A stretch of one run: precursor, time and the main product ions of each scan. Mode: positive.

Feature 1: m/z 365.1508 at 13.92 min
|m/z|Int.|
|---|---|
|117.1025|1|
|163.1101|1|
|164.9197|1|
|220.1174|1|
|230.2602|1|
|305.2438|2|
|347.2698|1|
|347.2923|1|
|365.1511|100|

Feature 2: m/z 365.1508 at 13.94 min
|m/z|Int.|
|---|---|
|123.1539|6|
|137.0256|6|
|149.0873|6|
|237.1245|7|
|243.1730|6|
|266.9858|6|
|277.2555|13|
|305.2517|35|
|307.2537|31|
|323.2531|13|
|329.3580|10|
|333.3357|6|
|347.2169|100|
|348.2059|16|

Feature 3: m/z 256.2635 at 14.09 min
|m/z|Int.|
|---|---|
|127.0647|9|
|134.9981|10|
|137.0628|12|
|141.0469|7|
|144.0456|28|
|175.0918|10|
|195.1418|14|
|196.1902|64|
|197.0825|24|
|200.2072|7|
|211.1594|14|
|215.1409|11|
|228.1851|8|
|238.2099|100|

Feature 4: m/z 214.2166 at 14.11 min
|m/z|Int.|
|---|---|
|71.0732|48|
|88.0865|23|
|114.1155|47|
|130.1052|13|
|131.0347|13|
|155.9501|16|
|158.0548|92|
|158.8741|16|
|172.1341|26|
|186.0241|17|
|187.1575|24|
|196.1598|100|
|197.0640|65|
|199.1977|21|

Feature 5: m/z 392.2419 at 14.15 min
|m/z|Int.|
|---|---|
|207.1122|2|
|224.1398|2|
|289.1779|4|
|290.1816|10|
|306.1816|9|
|307.1844|29|
|308.1966|100|
|364.2509|1|
|374.2433|49|

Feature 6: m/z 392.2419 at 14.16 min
|m/z|Int.|
|---|---|
|149.0572|1|
|280.2021|1|
|289.2384|3|
|290.1888|10|
|306.1848|4|
|307.1790|13|
|308.2052|41|
|309.1721|6|
|335.3070|1|
|364.2304|2|
|374.2787|100|
|375.2573|2|

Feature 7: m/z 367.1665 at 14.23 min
|m/z|Int.|
|---|---|
|239.1169|9|
|255.2643|12|
|279.9062|5|
|281.0569|9|
|293.1835|12|
|307.1554|12|
|309.0166|59|
|311.2296|8|
|321.2189|14|
|325.1943|8|
|331.2965|14|
|340.0484|16|
|349.2251|100|
|350.1618|12|

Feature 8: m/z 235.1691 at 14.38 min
|m/z|Int.|
|---|---|
|113.0533|10|
|135.0027|8|
|137.0645|8|
|149.1462|11|
|151.0776|26|
|161.0136|7|
|163.0471|9|
|165.0745|20|
|175.1788|7|
|177.1769|20|
|179.0591|55|
|193.1073|8|
|217.1604|100|
|218.1270|11|

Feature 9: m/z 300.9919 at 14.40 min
|m/z|Int.|
|---|---|
|165.9312|13|
|173.0682|28|
|179.1188|22|
|181.1069|42|
|189.0920|15|
|217.0687|17|
|240.2861|43|
|243.3082|33|
|245.1279|17|
|255.2440|13|
|259.1787|25|
|273.3058|15|
|283.2344|100|
|284.1842|29|

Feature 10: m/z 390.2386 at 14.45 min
|m/z|Int.|
|---|---|
|223.1000|4|
|306.2383|100|
|307.1939|18|
|362.2815|5|

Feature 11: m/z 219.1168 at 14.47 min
|m/z|Int.|
|---|---|
|91.0094|100|
|107.0855|4|
|123.1098|4|
|131.1040|3|
|135.0440|13|
|137.0824|5|
|140.9914|50|
|149.0860|5|
|159.1125|6|
|163.1304|24|
|174.9525|4|
|178.0462|9|
|191.1407|9|
|201.1382|22|

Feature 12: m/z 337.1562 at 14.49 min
|m/z|Int.|
|---|---|
|109.1052|5|
|123.1633|7|
|135.0816|3|
|151.1209|4|
|205.2065|4|
|209.2281|8|
|223.1599|5|
|263.2586|6|
|273.3167|3|
|277.2647|10|
|281.2675|4|
|295.1681|3|
|301.3576|26|
|319.3006|100|

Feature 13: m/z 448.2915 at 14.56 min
|m/z|Int.|
|---|---|
|289.2271|5|
|343.2743|6|
|361.3760|9|
|365.0420|4|
|374.1968|4|
|389.1129|17|
|391.2521|100|
|392.2090|5|
|393.2306|8|
|403.3710|6|
|405.9736|11|
|413.3572|8|
|431.2660|35|
|432.1629|9|

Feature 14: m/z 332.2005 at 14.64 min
|m/z|Int.|
|---|---|
|135.0845|17|
|149.0284|33|
|183.0556|44|
|193.1224|31|
|255.1116|22|
|274.2042|25|
|275.0222|18|
|276.1768|17|
|287.1415|57|
|290.0695|23|
|297.3202|28|
|304.2967|30|
|314.2219|63|
|315.2303|100|

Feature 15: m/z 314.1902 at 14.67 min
|m/z|Int.|
|---|---|
|165.0462|13|
|187.1302|4|
|219.1300|23|
|254.0804|5|
|255.0864|4|
|258.1615|6|
|261.1879|4|
|269.1538|7|
|271.1371|5|
|272.2791|8|
|282.2982|3|
|296.2109|56|
|297.1360|100|
|298.0556|8|

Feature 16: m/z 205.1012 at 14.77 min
|m/z|Int.|
|---|---|
|94.9781|31|
|121.0946|17|
|123.1450|19|
|135.1438|44|
|147.0016|31|
|149.1337|100|
|159.1042|31|
|163.1485|22|
|187.1449|74|
|188.1256|45|
|200.1448|40|
|201.2052|25|
|202.1268|49|
|203.1235|69|

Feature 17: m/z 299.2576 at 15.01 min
|m/z|Int.|
|---|---|
|141.8517|5|
|182.0961|16|
|183.0751|16|
|194.1489|11|
|199.1021|7|
|219.1295|13|
|220.1606|65|
|221.0857|100|
|239.1166|11|
|257.2899|7|
|271.2775|14|
|281.2338|35|
|282.2567|29|
|283.1183|16|

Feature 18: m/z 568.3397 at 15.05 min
|m/z|Int.|
|---|---|
|124.9589|2|
|184.0077|100|
|184.8994|3|
|429.2655|2|
|463.3489|6|
|481.3746|29|
|482.3901|4|
|483.2255|1|
|493.6600|1|
|505.4878|1|
|508.4019|2|
|509.4079|4|
|550.4034|96|
|551.5236|14|

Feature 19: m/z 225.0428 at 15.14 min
|m/z|Int.|
|---|---|
|85.1072|8|
|97.0185|7|
|113.0852|10|
|121.0237|9|
|123.0836|12|
|137.0771|9|
|167.0553|9|
|179.1561|14|
|183.0595|7|
|189.1987|12|
|193.1851|11|
|207.1021|100|
|209.0074|45|
|211.1166|6|

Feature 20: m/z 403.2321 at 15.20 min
|m/z|Int.|
|---|---|
|269.2100|2|
|273.0739|4|
|291.2597|2|
|318.3405|3|
|319.2535|6|
|327.6682|3|
|329.1398|100|
|343.2699|3|
|345.3684|3|
|347.2222|3|
|358.8074|2|
|361.2539|10|
|375.3496|5|
|385.3741|12|

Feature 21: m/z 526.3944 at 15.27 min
|m/z|Int.|
|---|---|
|227.1817|15|
|339.3894|1|
|385.3212|77|
|386.3221|1|
|508.4448|15|
|509.4348|100|

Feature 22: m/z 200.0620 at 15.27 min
|m/z|Int.|
|---|---|
|200.0621|100|
|200.1013|1|
|200.1264|1|
|200.1407|1|
|200.1600|1|
|200.2011|38|
|200.2368|6|

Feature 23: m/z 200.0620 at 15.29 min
|m/z|Int.|
|---|---|
|114.1539|8|
|123.0941|8|
|125.0928|21|
|139.1471|6|
|139.8396|8|
|141.1703|10|
|158.0795|18|
|159.0521|4|
|160.0981|24|
|165.1094|8|
|171.0727|4|
|182.1143|100|
|183.1495|74|
|198.2097|12|

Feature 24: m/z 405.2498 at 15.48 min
|m/z|Int.|
|---|---|
|135.0666|3|
|219.1242|3|
|220.1079|2|
|247.1197|1|
|274.1669|1|
|291.1942|19|
|303.1814|100|
|318.1819|1|
|321.1921|9|
|375.2514|58|
|405.2513|3|

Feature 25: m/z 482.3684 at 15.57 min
|m/z|Int.|
|---|---|
|184.0127|8|
|227.1390|12|
|398.0204|1|
|437.5028|2|
|464.4723|14|
|465.3790|100|
|466.3055|3|

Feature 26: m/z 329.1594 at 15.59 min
|m/z|Int.|
|---|---|
|95.0926|6|
|96.0305|6|
|98.9839|100|
|109.8561|6|
|128.9530|15|
|129.0179|8|
|161.1213|7|
|164.8807|6|
|174.9921|23|
|187.1118|46|
|209.0954|15|
|226.8859|27|
|268.2636|34|
|273.8580|7|

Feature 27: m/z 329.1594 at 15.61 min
|m/z|Int.|
|---|---|
|157.0507|11|
|187.1471|29|
|191.0270|11|
|209.1144|20|
|213.0176|35|
|217.1059|18|
|251.1309|43|
|253.0211|82|
|255.1196|21|
|259.2527|16|
|269.1865|75|
|271.2414|15|
|273.0913|100|
|311.3127|48|

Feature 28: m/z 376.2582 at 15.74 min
|m/z|Int.|
|---|---|
|255.2350|19|
|260.1906|21|
|271.2857|18|
|274.1625|28|
|275.1759|61|
|291.2974|28|
|292.2210|100|
|293.1619|55|
|302.2758|23|
|303.2964|26|
|318.3010|27|
|341.2395|16|
|358.2684|72|
|359.2458|36|

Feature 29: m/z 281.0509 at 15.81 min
|m/z|Int.|
|---|---|
|104.9890|5|
|109.1191|5|
|123.0763|5|
|125.0818|5|
|161.1010|9|
|163.0627|6|
|193.2369|5|
|223.2293|7|
|225.1834|5|
|235.2651|8|
|245.1901|29|
|246.3094|7|
|263.1826|100|
|264.2562|10|

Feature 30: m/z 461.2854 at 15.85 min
|m/z|Int.|
|---|---|
|98.9201|31|
|128.9539|100|
|159.1500|33|
|215.1104|36|
|249.0060|41|
|251.9273|32|
|310.2180|33|
|341.3003|43|
|362.2590|38|
|420.3927|31|
|424.8433|42|

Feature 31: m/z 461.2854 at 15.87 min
|m/z|Int.|
|---|---|
|99.0997|12|
|148.9052|14|
|289.2151|24|
|297.2680|15|
|339.2194|14|
|357.1051|9|
|359.3947|12|
|361.9472|9|
|401.3416|12|
|405.2856|11|
|416.3967|10|
|425.3121|12|
|443.4876|100|
|444.4382|57|

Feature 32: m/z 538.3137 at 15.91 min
|m/z|Int.|
|---|---|
|120.0214|2|
|283.0221|2|
|301.1550|3|
|339.2550|100|
|419.2947|4|
|453.1998|4|
|477.1062|2|
|478.1429|4|
|493.3628|2|
|505.1500|15|
|506.1407|2|
|520.2651|32|
|521.1554|23|
|530.5208|2|

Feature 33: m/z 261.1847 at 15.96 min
|m/z|Int.|
|---|---|
|134.9832|9|
|137.1111|3|
|149.0721|18|
|163.1290|19|
|177.0487|100|
|178.1768|4|
|186.0656|5|
|191.1284|17|
|201.1339|10|
|203.1107|4|
|205.1208|11|
|219.1118|4|
|243.2408|60|
|244.1555|10|

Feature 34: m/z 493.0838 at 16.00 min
|m/z|Int.|
|---|---|
|118.9453|8|
|234.2827|5|
|349.1635|4|
|363.3728|4|
|391.3032|4|
|393.3817|5|
|405.4721|4|
|406.4178|7|
|430.4070|4|
|433.3784|12|
|434.2273|6|
|435.2097|6|
|474.5707|8|
|475.8287|100|

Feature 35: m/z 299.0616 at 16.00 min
|m/z|Int.|
|---|---|
|111.9645|18|
|112.9167|20|
|135.1168|48|
|207.8244|17|
|213.8807|16|
|246.2390|21|
|252.8395|16|
|270.2786|22|
|271.2824|100|

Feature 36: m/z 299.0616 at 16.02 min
|m/z|Int.|
|---|---|
|183.1206|8|
|199.1100|7|
|211.0644|11|
|215.1853|8|
|221.1005|26|
|238.9908|7|
|240.2110|10|
|253.1837|9|
|263.2851|25|
|264.2652|6|
|271.2393|30|
|281.2422|100|
|282.2230|34|
|283.0795|50|

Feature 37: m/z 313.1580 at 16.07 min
|m/z|Int.|
|---|---|
|91.0871|28|
|149.0872|6|
|183.1193|5|
|193.0706|8|
|207.1672|5|
|217.0861|70|
|235.1365|24|
|257.1631|12|
|267.2248|5|
|271.2085|8|
|284.3185|5|
|285.2532|19|
|295.1814|100|
|296.1764|4|

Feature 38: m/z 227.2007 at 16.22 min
|m/z|Int.|
|---|---|
|95.0978|3|
|113.0796|4|
|127.0096|3|
|128.9590|5|
|153.1068|4|
|165.0669|4|
|167.0768|6|
|168.1512|4|
|169.1078|19|
|171.1398|5|
|184.9915|6|
|191.2414|28|
|209.1017|100|
|210.0013|7|

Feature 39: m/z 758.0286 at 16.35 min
|m/z|Int.|
|---|---|
|281.1020|80|
|299.0034|15|
|339.9043|18|
|341.0400|13|
|355.0191|19|
|358.9904|6|
|415.0733|5|
|429.0930|59|
|503.1426|100|
|673.1778|8|
|736.7728|8|
|739.7365|7|
|740.6852|6|
|741.3209|7|

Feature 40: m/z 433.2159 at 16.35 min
|m/z|Int.|
|---|---|
|98.9839|100|
|105.0331|10|
|107.8694|3|
|128.9528|7|
|181.8915|3|
|181.9011|3|
|193.1009|51|
|208.9525|9|
|210.9503|12|
|217.8638|3|
|252.1072|5|
|329.3869|4|
|377.2451|33|
|396.1093|4|

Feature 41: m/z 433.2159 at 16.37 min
|m/z|Int.|
|---|---|
|105.0119|19|
|209.2571|7|
|289.2242|9|
|307.1336|9|
|309.2647|12|
|319.0039|9|
|321.0210|70|
|322.9868|50|
|340.1756|8|
|375.3177|8|
|377.2529|100|
|415.1995|90|
|416.3389|15|
|425.1058|16|

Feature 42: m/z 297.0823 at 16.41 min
|m/z|Int.|
|---|---|
|137.0924|3|
|151.1327|2|
|167.1095|1|
|181.1136|2|
|183.1937|1|
|205.1483|2|
|219.0938|19|
|241.0637|2|
|261.2199|6|
|279.2226|26|
|281.0331|100|

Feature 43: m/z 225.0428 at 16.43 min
|m/z|Int.|
|---|---|
|105.0782|7|
|109.1416|10|
|123.1146|7|
|137.1060|9|
|147.0827|4|
|151.1646|11|
|165.1186|5|
|167.1591|12|
|179.1944|15|
|189.1836|6|
|197.2478|9|
|207.1072|100|
|208.9605|74|
|211.1142|10|

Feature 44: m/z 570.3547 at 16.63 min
|m/z|Int.|
|---|---|
|183.9705|100|
|227.1545|9|
|333.2639|4|
|377.2820|7|
|421.3917|4|
|465.2878|13|
|466.2444|3|
|483.2549|11|
|507.2717|11|
|509.2192|7|
|511.2517|4|
|552.3521|100|
|553.4333|96|
|562.4262|4|

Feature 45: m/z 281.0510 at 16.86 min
|m/z|Int.|
|---|---|
|109.1044|5|
|123.0818|7|
|137.0862|6|
|169.1114|5|
|185.1568|4|
|191.1902|4|
|197.1999|5|
|221.2488|4|
|223.2438|10|
|225.1397|5|
|235.2831|4|
|236.8985|4|
|239.2303|5|
|263.2292|100|

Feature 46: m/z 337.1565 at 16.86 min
|m/z|Int.|
|---|---|
|94.8940|3|
|95.0851|3|
|109.1009|5|
|123.0803|5|
|123.1168|5|
|135.0801|4|
|137.1178|3|
|180.2014|3|
|337.1559|100|

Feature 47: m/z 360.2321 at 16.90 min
|m/z|Int.|
|---|---|
|169.0852|18|
|175.1108|32|
|223.1592|20|
|230.2068|21|
|260.1758|42|
|275.0286|80|
|299.3210|27|
|301.0840|25|
|314.3415|17|
|315.2909|53|
|319.0091|53|
|325.2987|36|
|342.2701|58|
|343.2303|100|

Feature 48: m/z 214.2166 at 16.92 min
|m/z|Int.|
|---|---|
|100.0702|8|
|114.0338|16|
|123.0354|8|
|127.0679|10|
|128.0301|16|
|139.1346|10|
|143.1227|9|
|154.9795|15|
|157.0619|9|
|158.0249|100|
|158.9679|11|
|169.0952|13|
|196.1581|47|
|197.1704|46|

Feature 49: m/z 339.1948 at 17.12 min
|m/z|Int.|
|---|---|
|123.0880|4|
|134.9783|3|
|149.0654|5|
|151.0490|6|
|189.1214|6|
|193.1284|3|
|207.1912|4|
|217.1339|11|
|265.2249|4|
|269.2480|3|
|283.2023|44|
|293.3172|8|
|321.2823|75|
|339.1997|100|

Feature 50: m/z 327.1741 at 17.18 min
|m/z|Int.|
|---|---|
|104.9774|10|
|174.9859|7|
|183.1478|7|
|205.1519|8|
|207.0612|100|
|221.1998|7|
|223.0928|12|
|225.2301|11|
|249.0863|10|
|251.0608|67|
|267.1394|10|
|269.0639|8|
|285.2609|10|
|309.2343|61|

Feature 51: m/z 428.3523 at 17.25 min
|m/z|Int.|
|---|---|
|269.2727|15|
|288.3505|8|
|318.9030|77|
|341.0599|100|
|343.1313|17|
|344.1477|9|
|359.1097|19|
|369.1862|9|
|371.1248|18|
|383.3043|29|
|393.4278|16|
|402.0067|8|
|410.2562|35|
|411.3294|27|

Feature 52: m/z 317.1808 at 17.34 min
|m/z|Int.|
|---|---|
|116.9448|93|
|117.9769|100|
|119.0394|25|
|134.9433|7|
|192.9908|9|
|194.0952|15|
|195.0420|19|
|196.1325|6|
|197.2006|6|
|261.1798|8|
|271.1806|10|
|281.1738|5|
|299.1595|51|
|300.1937|9|

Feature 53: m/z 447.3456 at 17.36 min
|m/z|Int.|
|---|---|
|99.0434|18|
|141.0515|58|
|204.9949|11|
|289.1366|100|
|307.2605|47|
|309.2447|14|
|327.1656|63|
|387.4015|12|
|389.2484|11|
|402.4499|38|
|429.3206|71|
|431.2382|50|
|432.1066|12|
|438.7087|17|

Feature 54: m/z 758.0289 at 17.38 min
|m/z|Int.|
|---|---|
|280.9461|99|
|299.0486|19|
|340.0384|8|
|341.0569|24|
|355.1270|26|
|414.9774|11|
|429.1279|77|
|444.9845|7|
|503.1722|100|
|637.6132|7|
|659.5184|7|
|740.0519|17|
|740.7886|7|
|741.6536|8|

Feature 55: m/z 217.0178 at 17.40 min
|m/z|Int.|
|---|---|
|115.0544|3|
|118.9199|4|
|129.0665|8|
|130.0349|6|
|135.0549|5|
|149.1767|7|
|155.1048|48|
|157.1465|61|
|173.0975|100|
|175.1679|6|
|175.9689|4|
|181.0916|4|
|189.1599|12|
|199.1191|67|

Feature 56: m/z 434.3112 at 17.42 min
|m/z|Int.|
|---|---|
|169.1114|17|
|210.9969|17|
|237.1752|12|
|321.0787|25|
|322.1130|23|
|322.9507|100|
|325.0208|18|
|349.2614|42|
|350.0345|15|
|374.2942|27|
|375.3237|33|
|376.4305|25|
|416.2409|59|
|417.4231|28|

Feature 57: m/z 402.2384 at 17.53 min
|m/z|Int.|
|---|---|
|128.8419|7|
|283.2115|56|
|304.2996|10|
|317.1702|12|
|318.1455|48|
|333.9758|15|
|342.1880|19|
|344.2628|14|
|345.2135|8|
|357.3351|17|
|360.1020|14|
|365.2553|7|
|384.1329|93|
|385.3216|100|

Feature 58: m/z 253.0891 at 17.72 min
|m/z|Int.|
|---|---|
|97.1129|10|
|111.1049|8|
|123.0643|14|
|151.0651|17|
|155.0581|5|
|165.1573|7|
|193.0821|18|
|194.8908|12|
|195.9969|5|
|207.1602|26|
|211.0450|28|
|217.2620|17|
|235.1316|100|
|236.1394|11|

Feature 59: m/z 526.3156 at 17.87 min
|m/z|Int.|
|---|---|
|163.9686|3|
|219.1178|9|
|327.2868|3|
|341.3744|30|
|421.3398|5|
|463.3853|5|
|466.3831|5|
|468.4858|6|
|481.3798|3|
|483.2947|20|
|484.3586|3|
|507.7567|10|
|508.4058|100|
|509.4762|97|

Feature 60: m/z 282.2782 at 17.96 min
|m/z|Int.|
|---|---|
|111.0528|5|
|151.1501|5|
|165.0754|6|
|170.1406|5|
|177.0293|6|
|184.0873|6|
|198.2088|7|
|212.2187|7|
|223.2150|4|
|226.2511|4|
|247.2312|50|
|251.2455|4|
|264.2314|25|
|265.2459|100|

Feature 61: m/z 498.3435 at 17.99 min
|m/z|Int.|
|---|---|
|104.1070|3|
|135.9624|1|
|184.0733|100|
|185.0341|1|
|185.0770|42|
|186.0777|32|
|220.2565|1|
|226.9575|1|
|253.1213|1|
|366.0186|2|
|371.1310|1|
|438.9484|1|
|480.0305|1|
|480.3354|3|

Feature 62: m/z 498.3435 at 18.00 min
|m/z|Int.|
|---|---|
|123.1396|2|
|183.9805|68|
|185.1171|30|
|186.0920|26|
|357.3952|3|
|413.1972|7|
|435.3822|3|
|438.2522|2|
|442.4527|2|
|453.3955|6|
|478.4346|3|
|479.2492|2|
|480.3463|100|
|481.3472|14|

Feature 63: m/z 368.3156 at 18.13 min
|m/z|Int.|
|---|---|
|88.0768|6|
|105.9848|44|
|228.1940|6|
|242.2345|8|
|243.1162|5|
|307.3340|26|
|308.2025|7|
|309.0943|5|
|310.1072|5|
|313.1981|6|
|327.1089|9|
|350.3192|74|
|351.2554|36|
|368.3179|100|

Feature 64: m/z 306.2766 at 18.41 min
|m/z|Int.|
|---|---|
|123.0648|11|
|149.0678|10|
|166.0708|14|
|184.1039|12|
|191.0028|20|
|236.1911|12|
|247.1046|22|
|248.2914|13|
|251.1532|16|
|261.2452|30|
|270.3163|11|
|278.1419|23|
|288.2147|100|
|289.1754|100|

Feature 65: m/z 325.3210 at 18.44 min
|m/z|Int.|
|---|---|
|153.0545|5|
|221.1600|5|
|241.1539|7|
|265.1504|6|
|267.1984|9|
|269.1579|16|
|279.2230|10|
|283.2962|5|
|284.2677|23|
|289.2526|10|
|298.3346|100|
|307.1989|70|
|308.2921|24|
|309.2726|12|

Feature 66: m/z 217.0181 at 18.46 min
|m/z|Int.|
|---|---|
|111.0227|7|
|115.0135|10|
|130.0115|18|
|147.1284|5|
|154.9918|72|
|155.8263|9|
|157.0319|73|
|161.0041|15|
|163.1750|5|
|173.0351|100|
|175.0392|21|
|189.1180|14|
|199.1609|89|
|200.1435|6|

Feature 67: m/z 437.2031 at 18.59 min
|m/z|Int.|
|---|---|
|311.2325|8|
|321.3146|7|
|322.9637|12|
|337.2745|7|
|353.3087|25|
|363.3805|7|
|367.3190|10|
|377.3609|25|
|379.4243|11|
|391.3602|8|
|392.2072|11|
|401.4595|8|
|419.3302|100|
|420.3841|8|

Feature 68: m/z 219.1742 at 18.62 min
|m/z|Int.|
|---|---|
|121.0515|47|
|134.9346|40|
|137.0664|16|
|145.1023|8|
|149.1176|39|
|155.0578|5|
|158.9815|19|
|162.0954|5|
|163.1158|58|
|177.1953|16|
|191.0883|17|
|201.1360|100|
|202.1503|6|
|203.2328|9|

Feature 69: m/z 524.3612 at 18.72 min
|m/z|Int.|
|---|---|
|104.1069|2|
|124.9998|2|
|184.0733|100|
|185.0768|32|
|186.0776|22|
|506.3513|2|

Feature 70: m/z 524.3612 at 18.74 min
|m/z|Int.|
|---|---|
|124.9494|2|
|183.9914|82|
|185.0157|30|
|185.9977|22|
|339.3323|2|
|479.4251|1|
|504.4784|5|
|506.3985|100|
|507.4980|4|

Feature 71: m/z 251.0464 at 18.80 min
|m/z|Int.|
|---|---|
|112.9599|8|
|123.0571|25|
|137.1151|8|
|151.0456|9|
|167.1151|13|
|171.1827|8|
|175.0202|20|
|177.1232|8|
|191.1335|15|
|195.0282|16|
|205.2040|10|
|209.1642|15|
|215.2415|19|
|233.1216|100|

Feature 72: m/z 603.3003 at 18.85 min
|m/z|Int.|
|---|---|
|94.1187|1|
|104.1067|44|
|146.9819|6|
|313.2723|1|
|340.2894|1|
|413.1029|1|
|459.2478|100|
|485.2651|2|
|486.2641|5|
|518.3213|30|
|545.3378|3|

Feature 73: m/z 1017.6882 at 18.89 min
|m/z|Int.|
|---|---|
|104.1067|15|
|124.9996|2|
|184.0732|100|
|198.0885|1|
|478.3284|4|
|496.3395|24|
|504.3477|1|
|522.3545|6|

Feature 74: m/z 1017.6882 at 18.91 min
|m/z|Int.|
|---|---|
|258.1188|1|
|478.4467|18|
|496.3851|78|
|504.4833|12|
|510.4459|6|
|520.4142|1|
|522.4136|100|
|536.5025|5|
|538.0793|1|
|625.4661|30|
|679.4333|7|
|958.7675|3|

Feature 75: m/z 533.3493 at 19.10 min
|m/z|Int.|
|---|---|
|193.1502|24|
|313.2127|19|
|391.2596|18|
|392.2680|100|
|447.9955|13|
|471.9091|18|
|473.3148|22|
|474.3186|36|
|475.2304|32|
|507.3163|13|
|515.4741|89|
|516.4308|72|
|524.7137|34|
|530.2120|11|

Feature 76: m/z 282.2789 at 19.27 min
|m/z|Int.|
|---|---|
|95.0480|7|
|97.1141|4|
|121.0634|6|
|135.0731|7|
|149.0794|4|
|184.1819|6|
|198.2245|5|
|211.2521|11|
|212.2169|6|
|226.2648|4|
|247.2036|47|
|252.2450|70|
|264.3022|56|
|265.2135|100|

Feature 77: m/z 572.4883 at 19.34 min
|m/z|Int.|
|---|---|
|104.1067|1|
|128.9329|1|
|133.0596|1|
|184.0733|53|
|185.8010|1|
|215.1281|1|
|216.8571|1|
|283.2635|1|
|460.3628|4|
|464.9279|1|
|554.3596|1|
|557.4683|1|
|558.4692|1|
|572.4888|100|

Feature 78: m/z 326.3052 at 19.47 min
|m/z|Int.|
|---|---|
|163.1076|1|
|167.0734|1|
|181.1310|1|
|250.9901|11|
|265.1954|2|
|266.3193|2|
|267.2981|3|
|281.2688|2|
|282.1969|1|
|291.2882|2|
|298.3185|84|
|308.2959|9|
|309.2986|7|
|326.3028|100|

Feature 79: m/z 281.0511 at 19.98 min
|m/z|Int.|
|---|---|
|109.0653|7|
|123.1433|10|
|139.0795|8|
|177.2032|5|
|183.1493|9|
|197.2070|6|
|221.1143|12|
|222.9844|16|
|225.1410|6|
|235.1165|6|
|245.2646|25|
|246.2010|6|
|263.1831|100|
|264.2392|39|

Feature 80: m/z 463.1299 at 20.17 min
|m/z|Int.|
|---|---|
|129.0074|8|
|189.1268|6|
|193.0617|6|
|197.0926|7|
|255.2704|12|
|377.7779|6|
|403.3881|22|
|405.2601|9|
|419.3412|7|
|420.2719|12|
|427.4463|16|
|445.4460|100|
|446.2149|50|
|455.2112|8|

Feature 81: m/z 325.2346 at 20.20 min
|m/z|Int.|
|---|---|
|123.0863|15|
|165.1260|7|
|181.1033|6|
|193.0192|8|
|205.1338|8|
|265.1629|12|
|267.1823|11|
|279.2378|6|
|282.2783|8|
|284.2465|19|
|289.3055|17|
|298.2878|100|
|307.2283|74|
|308.3165|10|

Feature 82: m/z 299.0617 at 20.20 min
|m/z|Int.|
|---|---|
|114.8886|93|
|128.1322|100|
|166.2165|84|
|205.8242|83|
|257.8937|87|
|262.2812|90|
|282.3383|95|
|282.9493|83|

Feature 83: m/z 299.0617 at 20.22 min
|m/z|Int.|
|---|---|
|151.1599|7|
|211.1981|10|
|239.1595|23|
|241.1991|7|
|243.2381|11|
|253.1212|19|
|254.2715|7|
|257.1635|15|
|262.8700|13|
|267.2950|30|
|271.3340|14|
|281.3137|100|
|282.2702|23|
|283.0970|30|

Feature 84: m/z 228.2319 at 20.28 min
|m/z|Int.|
|---|---|
|114.0483|10|
|128.1399|20|
|129.0133|11|
|155.1597|6|
|161.1309|7|
|168.1393|16|
|169.1686|8|
|171.1439|6|
|192.2260|13|
|193.1731|54|
|200.9704|12|
|210.1532|60|
|211.1402|100|
|212.0104|19|

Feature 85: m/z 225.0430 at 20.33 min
|m/z|Int.|
|---|---|
|95.0850|5|
|105.0332|13|
|108.9036|5|
|116.8478|3|
|123.1159|4|
|132.0129|3|
|166.9572|100|
|171.2211|3|
|176.1538|3|
|181.1472|3|
|182.1519|4|
|197.0964|7|
|207.1383|3|
|209.0288|6|

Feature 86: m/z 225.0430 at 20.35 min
|m/z|Int.|
|---|---|
|97.0602|8|
|137.1194|12|
|141.0887|5|
|151.1312|6|
|165.1131|6|
|166.9742|8|
|168.1866|8|
|169.1040|5|
|179.1283|16|
|183.1502|13|
|189.1980|7|
|207.1968|100|
|208.1201|15|
|209.0552|17|

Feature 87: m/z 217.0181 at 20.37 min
|m/z|Int.|
|---|---|
|111.0521|9|
|115.0065|7|
|129.0702|6|
|133.0322|7|
|135.1115|7|
|155.0492|89|
|157.0010|52|
|157.9838|17|
|161.1794|11|
|173.0532|100|
|175.1072|21|
|189.0896|13|
|198.9528|80|
|217.0162|34|

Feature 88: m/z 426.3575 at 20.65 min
|m/z|Int.|
|---|---|
|255.1413|7|
|265.2224|6|
|269.1321|8|
|283.1643|16|
|297.2583|10|
|311.2427|7|
|340.9930|7|
|342.1998|7|
|366.3088|12|
|367.2683|42|
|368.3522|15|
|381.3693|100|
|408.3041|19|
|409.3395|18|

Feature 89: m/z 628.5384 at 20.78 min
|m/z|Int.|
|---|---|
|460.4122|16|
|473.3839|2|
|541.4817|1|
|583.5166|100|
|598.5388|3|
|628.5378|51|

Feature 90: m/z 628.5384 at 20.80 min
|m/z|Int.|
|---|---|
|458.4474|1|
|459.4186|1|
|460.4525|5|
|516.4275|4|
|527.5473|1|
|541.4611|3|
|542.9249|1|
|544.2477|1|
|583.5341|100|
|584.5449|13|
|598.5189|12|
|599.5018|1|
|611.4514|2|

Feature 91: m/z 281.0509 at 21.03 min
|m/z|Int.|
|---|---|
|97.0834|5|
|111.0606|6|
|165.1635|5|
|179.1736|7|
|183.0889|8|
|193.1219|5|
|207.1720|7|
|221.2217|5|
|225.1359|8|
|235.2708|9|
|245.2014|36|
|246.1917|16|
|263.2172|100|
|264.2984|43|

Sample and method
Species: Homo sapiens
Mass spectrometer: LTQ Orbitrap Velos
Method: lipidomics, positive mode
Treatment: MERS-CoV expressing RFP infection
Time: 0 hours
Material: Calu-3 2B4 cells
Dataset: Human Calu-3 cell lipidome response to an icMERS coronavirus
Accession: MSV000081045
